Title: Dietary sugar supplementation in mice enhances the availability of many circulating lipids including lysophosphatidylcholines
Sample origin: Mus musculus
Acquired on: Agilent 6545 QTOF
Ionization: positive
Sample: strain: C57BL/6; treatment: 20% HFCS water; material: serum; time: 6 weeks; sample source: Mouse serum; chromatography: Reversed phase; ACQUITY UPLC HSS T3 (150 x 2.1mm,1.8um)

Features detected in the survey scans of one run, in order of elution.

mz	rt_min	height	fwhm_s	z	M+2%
849.6	16.84	3.3e2	4	-	-
788.6	16.85	6.0e2	5	1	-
469.4	16.85	3.3e2	4	-	-
720.6	16.85	3.1e2	4	-	-
724.6	16.86	4.8e2	4	-	-
860.5	16.86	3.6e2	4	-	-
968.5	16.86	2.7e2	4	-	-
742.5	16.87	6.2e2	6	-	-
242.9	16.87	5.9e2	30	-	-
445.4	16.87	5.1e2	5	-	-
484.4	16.87	3.3e2	9	-	-
813.6	16.87	4.3e2	7	-	-
917.6	16.87	3.7e2	7	-	-
900.6	16.90	3.9e2	6	-	-
220.9	16.92	7.1e2	15	-	-
528.4	16.92	4.2e2	53	-	-
264.9	16.92	3.9e2	14	-	-
796.5	16.96	1.3e3	7	-	-
937.6	16.96	3.0e2	4	-	-
772.6	16.97	1.5e3	9	1	-
891.6	16.97	4.3e2	4	-	-
672.4	16.97	2.5e2	3	-	-
976.7	16.98	3.8e2	3	-	-
1087.5	16.99	2.7e2	3	-	-
933.5	17.00	1.6e3	7	1	-
775.5	17.00	1.4e3	7	-	-
936.6	17.00	3.5e2	16	-	-
1001.5	17.00	3.0e2	4	-	-
1109.5	17.01	3.5e2	4	-	-
1131.5	17.01	3.3e2	2	-	-
788.5	17.01	2.4e2	3	-	-
908.6	17.02	4.6e2	5	-	-
704.5	17.02	3.3e2	16	-	-
766.6	17.03	7.6e2	12	-	-
486.4	17.03	5.3e2	5	-	-
718.6	17.04	5.0e2	12	-	-
1215.7	17.04	5.0e2	3	1	-
556.5	17.04	4.8e2	6	-	-
686.6	17.04	4.4e2	7	-	-
822.6	17.04	4.3e2	14	-	-
830.6	17.04	3.0e2	6	-	-
924.3	17.05	8.1e2	4	1	-
199.0	17.05	3.2e2	3	-	-
747.6	17.05	3.0e2	4	-	-
742.6	17.06	1.2e3	3	-	-
792.6	17.06	1.1e3	8	1	-
263.2	17.06	6.7e2	7	-	-
563.6	17.06	6.3e2	7	-	-
509.5	17.06	4.8e2	5	-	-
228.2	17.06	3.7e2	4	-	-
369.4	17.07	7.7e2	10	-	-
418.4	17.07	4.6e2	4	-	-
788.6	17.07	3.6e2	4	-	-
592.6	17.07	1.3e3	5	1	-
790.6	17.07	1.0e3	7	1	-
265.3	17.07	9.4e2	7	-	-
346.3	17.07	9.1e2	7	-	-
818.6	17.07	6.1e2	8	1	-
597.5	17.07	5.7e2	4	1	-
198.2	17.07	4.5e2	5	-	-
483.4	17.07	3.6e2	3	-	-
484.4	17.07	3.4e2	10	-	-
732.6	17.09	1.2e3	2	-	-
524.5	17.09	8.1e2	3	-	-
743.6	17.09	7.1e2	7	-	-
893.6	17.09	5.0e2	5	-	-
506.5	17.09	4.0e2	4	-	-
652.6	17.09	3.4e2	6	-	-
828.6	17.09	2.9e2	7	-	-
798.6	17.10	1.2e3	3	-	-
1032.5	17.10	1.0e3	9	-	-
879.6	17.10	5.0e2	8	-	-
777.6	17.11	7.2e2	14	1	-
1054.5	17.11	6.8e2	11	-	-
817.6	17.11	4.7e2	10	-	-
831.6	17.11	4.2e2	5	-	-
823.6	17.11	3.5e2	3	-	-
170.2	17.11	3.2e2	6	-	-
820.6	17.11	3.0e2	2	-	-
780.6	17.12	1.5e3	9	1	-
941.6	17.12	1.8e3	11	-	-
753.6	17.12	7.2e2	9	1	-
875.6	17.12	3.4e2	8	-	-
832.1	17.12	2.9e2	2	-	-
1668.2	17.13	1.8e3	4	1	-
857.1	17.13	1.6e3	8	-	-
892.7	17.13	1.5e3	7	1	28
798.6	17.13	1.4e3	5	-	-
1273.9	17.13	8.5e2	4	1	-
816.6	17.13	7.9e2	11	-	-
1690.2	17.13	6.1e2	5	1	-
1273.4	17.13	4.6e2	5	1	-
391.3	17.13	4.1e2	8	-	-
917.5	17.13	3.3e2	3	-	-
846.1	17.13	3.1e2	5	-	-
873.6	17.14	1.3e3	10	-	-
878.6	17.14	9.6e2	5	-	-
776.6	17.14	5.7e2	7	-	-
440.4	17.14	4.6e2	8	-	-
1055.5	17.14	4.3e2	9	-	-
385.3	17.15	1.8e3	5	1	-
992.6	17.15	4.9e2	11	1	-
820.6	17.15	4.8e2	3	1	-
955.6	17.15	2.8e2	4	-	-
845.6	17.16	4.0e2	5	-	-
1692.2	17.16	3.8e2	4	-	-
605.6	17.17	3.7e2	6	-	-
887.6	17.17	3.0e2	3	-	-
874.6	17.17	7.6e2	10	-	-
744.6	17.17	6.0e2	11	-	-
1033.6	17.17	5.7e2	11	-	-
820.6	17.18	6.6e2	3	1	-
914.5	17.19	1.1e3	11	1	-
746.5	17.20	1.2e3	6	1	-
824.5	17.20	4.0e2	8	-	-
942.6	17.21	9.9e2	11	1	-
832.6	17.21	8.9e2	3	-	-
908.5	17.21	3.5e2	12	-	-
781.6	17.21	3.2e2	3	-	-
864.5	17.21	2.5e2	8	-	-
634.5	17.22	4.2e2	3	-	-
882.6	17.22	4.0e2	8	-	-
773.6	17.23	5.1e2	11	-	-
547.4	17.24	5.5e2	6	-	-
694.5	17.26	7.5e2	5	1	-
634.5	17.26	6.1e2	3	-	-
745.6	17.26	6.1e2	9	-	-
383.4	17.26	3.3e2	4	-	-
569.4	17.27	3.7e2	2	-	-
484.4	17.27	3.6e2	3	-	-
708.5	17.28	5.6e2	5	1	-
750.5	17.29	1.5e3	9	1	-
744.6	17.29	1.1e3	7	-	-
820.1	17.29	9.3e2	4	-	-
665.6	17.29	5.6e2	10	-	-
766.6	17.29	3.3e2	2	-	-
918.5	17.30	7.7e2	13	1	-
1200.4	17.30	4.8e2	6	-	-
650.6	17.30	4.3e2	4	-	-
840.5	17.31	1.3e3	8	1	-
582.5	17.31	9.6e2	7	1	-
819.6	17.31	8.6e2	5	-	-
818.6	17.31	7.2e2	9	1	-
1199.9	17.31	5.8e2	6	-	-
893.0	17.31	4.1e2	3	-	-
651.6	17.31	4.0e2	6	-	-
1002.5	17.31	3.8e2	3	-	-
935.5	17.31	2.9e2	3	-	-
980.5	17.31	8.7e2	10	1	-
1595.2	17.31	4.9e2	12	-	-
530.4	17.31	3.9e2	5	-	-
805.6	17.31	3.3e2	6	-	-
817.1	17.32	4.8e2	5	-	-
844.5	17.32	4.7e2	8	-	-
580.5	17.32	2.9e2	5	-	-
1196.9	17.34	8.4e2	5	-	-
1199.4	17.34	5.0e2	5	-	-
184.1	17.35	1.5e3	12	-	-
1191.8	17.35	5.7e2	6	1	-
1151.4	17.35	5.5e2	6	-	-
881.5	17.35	4.6e2	8	-	-
1230.9	17.35	3.7e2	6	-	-
779.6	17.35	3.7e2	5	-	-
1152.4	17.36	7.2e2	5	-	-
1205.3	17.36	6.5e2	6	-	-
1204.8	17.36	4.7e2	6	1	-
1191.3	17.36	3.4e2	6	-	-
1532.7	17.36	3.1e2	3	-	-
1576.6	17.36	2.9e2	3	-	-
804.6	17.36	6.8e2	9	1	-
1196.4	17.36	6.1e2	7	1	-
1192.3	17.36	5.0e2	6	1	-
770.6	17.36	4.1e2	10	-	-
1273.3	17.36	4.1e2	4	-	-
1272.8	17.36	3.7e2	5	-	-
1611.1	17.36	3.7e2	5	-	-
1250.8	17.36	3.7e2	4	-	-
1261.3	17.36	3.3e2	5	1	-
814.1	17.36	3.1e2	2	-	-
1542.7	17.37	1.3e3	5	1	-
1151.9	17.37	7.9e2	5	1	-
1577.1	17.37	4.3e2	2	-	-
1261.8	17.37	4.0e2	7	-	-
1197.9	17.37	3.7e2	3	-	-
1585.1	17.37	3.7e2	4	-	-
572.4	17.38	3.5e2	7	-	-
1532.2	17.38	3.4e2	3	-	-
958.5	17.39	1.4e3	10	1	-
798.6	17.39	7.4e2	10	1	-
687.6	17.39	4.0e2	4	-	-
1230.4	17.39	3.7e2	8	-	-
1610.1	17.39	3.2e2	5	-	-
673.5	17.40	6.4e2	5	-	-
848.5	17.40	5.9e2	3	-	-
1568.7	17.40	3.0e2	3	-	-
700.5	17.41	4.4e2	5	-	-
1176.9	17.41	4.0e2	4	-	-
748.5	17.41	2.6e2	5	-	-
796.6	17.42	1.1e3	7	-	-
1567.2	17.42	4.3e2	2	1	-
1567.7	17.42	4.2e2	4	-	-
1187.9	17.43	1.5e3	5	1	-
1592.2	17.43	1.5e3	5	1	-
1187.4	17.43	1.0e3	5	1	30
1546.2	17.43	5.3e2	12	1	-
1176.4	17.43	3.2e2	4	-	-
814.5	17.44	1.1e3	6	1	-
797.1	17.44	1.0e3	5	-	-
1212.4	17.45	9.0e2	5	1	-
1008.5	17.45	6.4e2	10	-	-
797.6	17.45	5.9e2	7	-	-
796.1	17.45	4.3e2	9	-	-
1592.7	17.45	3.9e2	4	-	-
890.5	17.46	3.6e2	11	-	-
833.1	17.46	1.5e3	6	1	-
1212.9	17.46	1.1e3	5	1	-
917.6	17.46	7.9e2	13	-	-
1618.2	17.46	6.4e2	5	1	-
1200.9	17.46	4.4e2	5	1	-
673.6	17.46	3.0e2	5	-	-
900.6	17.47	1.7e3	11	1	-
551.6	17.47	6.6e2	7	-	-
530.4	17.47	6.2e2	8	-	-
1237.4	17.47	4.7e2	4	1	-
1201.4	17.47	4.7e2	4	-	-
894.6	17.47	3.7e2	5	-	-
848.6	17.48	1.8e3	8	1	-
821.6	17.48	9.7e2	7	1	-
1596.2	17.48	8.5e2	7	1	-
1237.9	17.48	7.1e2	5	1	-
822.1	17.48	6.8e2	6	-	-
820.6	17.48	6.8e2	5	-	-
1642.2	17.48	5.7e2	5	1	-
810.1	17.48	4.2e2	5	-	-
1226.4	17.48	3.4e2	4	-	-
1225.9	17.49	3.8e2	4	-	-
790.6	17.49	2.6e2	3	-	-
550.6	17.50	1.3e3	9	-	-
868.7	17.50	9.4e2	3	1	-
804.6	17.50	4.7e2	16	-	-
1180.2	17.50	4.1e2	5	-	-
1506.9	17.51	1.1e3	6	-	-
484.4	17.51	3.3e2	4	-	-
854.6	17.52	8.1e2	7	-	-
742.0	17.53	5.2e2	6	-	-
868.7	17.54	9.8e2	4	-	-
775.4	17.54	4.1e2	6	-	-
1169.2	17.54	4.0e2	6	-	-
742.5	17.54	3.9e2	4	-	-
413.4	17.54	3.2e2	4	-	-
1507.9	17.54	3.2e2	6	-	-
855.6	17.55	4.8e2	5	-	-
572.4	17.55	3.6e2	8	-	-
1168.7	17.55	3.7e2	7	-	-
1179.7	17.55	3.0e2	5	1	-
858.6	17.56	1.1e3	9	1	-
774.9	17.56	4.2e2	7	-	-
594.5	17.56	4.1e2	4	-	-
1155.7	17.56	3.4e2	7	-	-
728.9	17.56	2.7e2	2	-	-
936.6	17.56	2.5e2	4	-	-
429.4	17.57	4.1e2	13	-	-
492.4	17.59	6.6e2	6	-	-
631.6	17.60	4.4e2	6	-	-
845.7	17.62	3.7e2	13	-	-
820.6	17.63	9.6e2	6	-	-
821.1	17.64	9.4e2	9	-	-
830.6	17.65	4.5e2	14	1	-
360.4	17.65	4.3e2	2	-	-
772.5	17.65	2.9e2	3	-	-
1536.2	17.65	6.7e2	5	1	-
1213.9	17.65	4.6e2	7	-	-
1213.4	17.65	4.2e2	5	1	-
704.5	17.65	3.2e2	2	-	-
1547.2	17.65	2.6e2	5	-	-
1572.2	17.66	1.5e3	5	1	-
1594.2	17.66	1.4e3	6	1	-
796.1	17.66	8.2e2	9	-	-
1006.5	17.66	6.7e2	11	1	-
718.5	17.66	5.6e2	7	1	-
710.6	17.66	5.0e2	6	1	-
895.6	17.66	4.8e2	14	-	-
1594.7	17.66	4.0e2	4	-	-
908.6	17.66	3.4e2	6	-	-
1235.9	17.66	3.4e2	2	-	-
1618.2	17.66	2.9e2	3	-	-
1201.9	17.67	1.4e3	6	1	-
985.5	17.67	6.2e2	7	-	-
716.4	17.67	3.1e2	17	-	-
1188.4	17.68	3.5e2	5	-	-
682.5	17.68	2.9e2	2	-	-
798.1	17.69	1.2e3	6	-	-
1201.4	17.69	1.2e3	6	1	-
797.6	17.69	1.0e3	7	1	-
844.7	17.70	7.7e2	12	-	-
984.5	17.70	9.8e2	10	-	-
1244.4	17.70	3.6e2	4	-	-
866.5	17.71	1.3e3	13	1	-
944.6	17.71	7.0e2	13	1	-
1028.5	17.71	3.7e2	6	-	-
827.6	17.71	3.0e2	2	-	-
910.6	17.72	3.0e2	3	-	-
818.6	17.73	1.2e3	8	1	-
840.6	17.73	3.4e2	7	-	-
869.6	17.75	4.0e2	10	-	-
748.5	17.75	3.4e2	5	-	-
1012.5	17.75	2.8e2	4	-	-
538.5	17.75	1.3e3	4	1	-
520.5	17.75	8.5e2	5	1	-
848.6	17.75	4.2e2	8	-	-
857.6	17.75	2.5e2	4	-	-
806.6	17.76	6.7e2	12	-	-
776.6	17.76	6.2e2	8	-	-
855.7	17.76	5.6e2	6	-	-
848.6	17.76	5.2e2	6	-	-
909.5	17.76	3.6e2	10	-	-
625.6	17.77	6.3e2	7	1	-
576.5	17.77	3.7e2	4	-	-
639.6	17.77	3.1e2	5	-	-
704.5	17.77	3.0e2	11	-	-
774.6	17.79	4.6e2	8	-	-
811.1	17.79	3.3e2	2	-	-
812.5	17.80	1.0e3	7	-	-
744.5	17.80	4.0e2	8	-	-
794.6	17.80	3.5e2	8	-	-
283.3	17.81	7.1e2	24	-	-
856.7	17.81	3.1e2	4	-	-
1271.5	17.82	3.4e2	7	-	-
775.6	17.83	3.0e2	3	-	-
752.6	17.84	5.7e2	6	1	-
280.3	17.85	5.3e2	69	-	-
748.5	17.85	4.6e2	10	-	-
777.6	17.85	3.6e2	8	-	-
643.3	17.86	9.4e2	4	1	-
627.3	17.86	5.9e2	5	-	-
335.2	17.86	4.0e2	5	-	-
242.9	17.88	7.1e2	11	-	-
673.6	17.89	1.4e3	6	1	-
440.4	17.89	2.8e2	6	-	-
744.5	17.89	1.3e3	2	-	-
687.6	17.89	6.2e2	4	-	-
804.5	17.89	5.1e2	66	-	-
609.5	17.89	3.1e2	5	-	-
586.5	17.91	7.8e2	7	1	-
820.6	17.92	1.1e3	3	-	-
608.5	17.92	8.0e2	7	-	-
796.6	17.92	3.2e2	7	-	-
159.0	17.93	4.8e2	17	-	-
484.4	17.93	3.5e2	13	-	-
744.6	17.94	1.7e3	5	1	17
936.6	17.94	3.3e2	12	-	-
445.4	17.95	1.6e3	10	1	-
820.6	17.95	1.1e3	8	-	-
766.5	17.95	9.7e2	6	1	-
858.6	17.95	6.7e2	11	1	-
616.5	17.95	5.2e2	77	-	-
429.4	17.95	4.0e2	20	-	-
792.6	17.95	3.6e2	8	-	-
842.6	17.96	4.4e2	9	-	-
796.6	17.97	5.2e2	10	-	-
835.1	17.98	4.9e2	6	-	-
822.6	17.98	3.9e2	12	-	-
528.4	17.99	4.0e2	100	-	-
970.6	17.99	3.6e2	6	-	-
902.6	17.99	1.6e3	8	1	18
1032.5	17.99	4.0e2	4	-	-
908.6	17.99	3.2e2	5	-	-
919.6	18.00	1.2e3	9	1	-
850.6	18.00	8.8e2	11	-	-
1010.6	18.00	2.8e2	6	-	-
774.6	18.01	1.7e3	8	1	-
660.5	18.01	4.4e2	72	-	-
759.6	18.04	2.9e2	4	-	-
851.6	18.04	5.1e2	12	-	-
664.6	18.04	4.1e2	2	-	-
820.5	18.05	1.7e3	7	1	-
563.5	18.05	1.1e3	6	1	-
824.6	18.05	8.0e2	8	-	-
863.7	18.05	7.1e2	5	1	-
607.5	18.05	4.9e2	5	1	-
790.6	18.05	4.9e2	8	1	-
877.7	18.05	4.1e2	5	-	-
586.5	18.05	3.1e2	3	-	-
360.4	18.06	1.6e3	6	1	-
774.6	18.06	1.2e3	4	-	-
613.5	18.07	4.8e2	6	-	-
720.6	18.07	3.7e2	5	-	-
752.6	18.07	3.3e2	4	-	-
794.6	18.08	5.6e2	8	1	-
888.5	18.08	3.6e2	5	-	-
1492.9	18.09	1.3e3	6	1	-
1470.9	18.09	1.1e3	6	1	-
769.4	18.09	6.4e2	7	-	-
585.4	18.09	6.1e2	7	-	-
567.4	18.09	3.2e2	7	-	-
529.5	18.09	1.2e3	6	1	-
614.5	18.09	4.2e2	7	-	-
761.6	18.10	1.2e3	5	1	-
768.9	18.10	7.9e2	7	1	-
825.6	18.10	4.5e2	2	-	-
